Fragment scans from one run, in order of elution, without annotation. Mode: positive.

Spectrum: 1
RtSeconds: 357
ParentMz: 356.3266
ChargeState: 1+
x: [156.1972,180.9124,184.2001,193.1562,215.9065,231.0221,240.1283,251.8297,256.2324,264.2903,266.3184,268.0261,272.3260,277.0880,282.1340,283.0736,296.0060,298.2952,299.1828,300.0307,310.1681,311.6794,318.1888,321.3334,324.2821,338.2559,339.1901,340.2614]
h: [0.155,0.160,0.116,0.122,0.120,0.137,0.135,0.186,0.554,0.137,0.369,0.725,0.112,0.197,0.166,0.150,0.241,0.460,0.106,0.166,0.290,0.147,0.195,0.368,0.278,0.823,1.000,0.222]

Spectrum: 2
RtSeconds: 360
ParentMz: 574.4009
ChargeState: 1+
x: [227.2653,367.3848,374.1395,385.3973,401.2095,436.4008,455.1984,472.4138,480.7382,481.6669,487.3766,488.3478,514.2828,515.3432,516.5260,517.5164,529.3478,530.2427,531.3560,533.0096,534.1092,537.4235,542.3387,555.4023,556.3600,557.4451,564.9321,565.5850]
h: [0.124,0.108,0.237,0.269,0.121,0.106,0.873,0.113,0.516,0.324,0.830,1.000,0.280,0.196,0.133,0.126,0.152,0.150,0.153,0.134,0.105,0.139,0.219,0.410,0.618,0.284,0.151,0.165]

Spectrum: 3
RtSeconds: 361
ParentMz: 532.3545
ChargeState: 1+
x: [319.1081,375.1719,431.2344,487.2971,532.3542]
h: [0.044,1.000,0.881,0.298,0.062]

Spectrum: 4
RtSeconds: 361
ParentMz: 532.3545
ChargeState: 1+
x: [431.1866,487.2562,487.9996,515.3060]
h: [0.238,1.000,0.026,0.097]

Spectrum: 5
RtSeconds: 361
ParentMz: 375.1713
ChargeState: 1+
x: [263.0468,319.1093,375.1722]
h: [0.470,1.000,0.607]

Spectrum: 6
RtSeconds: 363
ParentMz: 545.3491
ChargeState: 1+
x: [165.0392,186.1700,318.3513,369.1746,371.3343,388.0026,415.3538,428.5201,429.3984,445.2653,447.3281,457.1277,460.9789,463.2950,481.8901,483.3173,484.1838,485.1452,487.0208,489.1984,499.1821,501.1797,503.4824,509.2794,513.4882,526.4013,527.4692,528.5076]
h: [0.058,0.081,0.223,0.048,0.102,0.209,0.097,0.222,0.044,0.247,0.049,0.163,0.129,0.244,0.059,0.763,0.050,0.314,0.252,0.042,0.130,0.075,0.049,0.218,0.073,0.715,1.000,0.183]

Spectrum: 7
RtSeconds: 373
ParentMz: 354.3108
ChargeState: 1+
x: [103.1252,116.0264,171.1071,173.1746,175.0842,210.9769,222.1816,263.1492,266.9534,268.9720,269.9427,282.1522,284.9848,294.2704,296.2339,296.9084,308.2639,309.3099,311.9854,312.9154,317.1457,318.2355,319.2432,326.2864,327.0416,335.3413,336.2751,337.2500]
h: [0.399,0.612,0.180,0.104,0.199,0.128,0.077,0.082,0.857,0.131,0.094,0.120,0.348,0.258,0.276,0.224,0.711,0.149,0.135,0.085,0.075,0.165,0.158,0.101,0.141,0.124,1.000,0.632]

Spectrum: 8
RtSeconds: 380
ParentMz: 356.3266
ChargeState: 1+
x: [116.1489,227.0986,255.1709,263.3211,264.2888,266.2021,266.9907,268.0020,269.0829,279.2167,281.2988,282.2543,285.9309,295.9879,298.2699,299.1983,300.1054,309.3561,310.3273,314.9823,320.1903,321.1725,328.0570,337.2534,338.1293,339.1764,340.0874,341.0879]
h: [0.022,1.000,0.033,0.027,0.020,0.030,0.074,0.169,0.042,0.059,0.135,0.031,0.035,0.087,0.051,0.033,0.027,0.023,0.028,0.051,0.311,0.022,0.024,0.046,0.173,0.856,0.027,0.023]

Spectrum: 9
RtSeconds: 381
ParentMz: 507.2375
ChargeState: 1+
x: [90.0349,93.0622,102.9801,116.8797,128.9542,129.0550,133.0861,146.9816,155.8620,159.0053,184.0723,203.1795,238.0322,283.8780,339.2200,361.2728,369.2973,383.2557,507.2448]
h: [0.029,0.031,0.031,0.023,0.063,0.033,0.050,1.000,0.029,0.032,0.083,0.063,0.027,0.031,0.029,0.268,0.217,0.151,0.283]

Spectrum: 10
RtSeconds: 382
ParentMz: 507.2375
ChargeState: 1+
x: [147.0279,194.9946,240.2659,357.9337,361.3360,365.2373,369.3293,373.1757,383.2665,395.1446,400.3476,408.6593,414.7585,419.5140,422.9855,425.2134,427.2570,447.1835,448.4187,449.3015,461.8903,463.1292,471.4608,477.4679,489.3870,490.3322,498.1235,498.8771]
h: [0.099,0.038,0.028,0.023,0.069,0.037,0.036,0.021,1.000,0.026,0.023,0.049,0.053,0.035,0.031,0.028,0.026,0.160,0.052,0.310,0.038,0.038,0.052,0.033,0.268,0.023,0.056,0.944]

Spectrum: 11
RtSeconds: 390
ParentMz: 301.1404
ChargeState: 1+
x: [172.7992,198.1470,199.2198,222.0893,228.1980,229.2039,240.2157,241.1704,242.1123,245.1473,246.1262,255.2558,265.2682,266.2223,269.2200,282.2361,283.3262,284.3549]
h: [0.057,0.128,0.073,0.043,0.082,0.045,0.163,0.079,0.046,0.282,0.040,0.074,0.214,0.055,0.052,0.193,1.000,0.083]

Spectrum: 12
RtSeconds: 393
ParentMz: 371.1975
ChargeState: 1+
x: [83.0668,101.1282,147.0802,151.1424,159.0023,164.9296,211.0500,215.0567,259.2400,268.3371,271.1963,315.1379,353.3864,355.0102]
h: [0.064,0.058,0.024,0.023,0.440,0.089,0.075,1.000,0.057,0.056,0.027,0.081,0.059,0.089]

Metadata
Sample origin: Homo sapiens
Study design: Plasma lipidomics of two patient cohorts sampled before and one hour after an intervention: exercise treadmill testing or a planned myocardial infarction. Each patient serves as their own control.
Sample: extract: modified Folch chloroform/methanol; method: LC-MS positive mode, Orbitrap Velos, CSH column; material: plasma
Title: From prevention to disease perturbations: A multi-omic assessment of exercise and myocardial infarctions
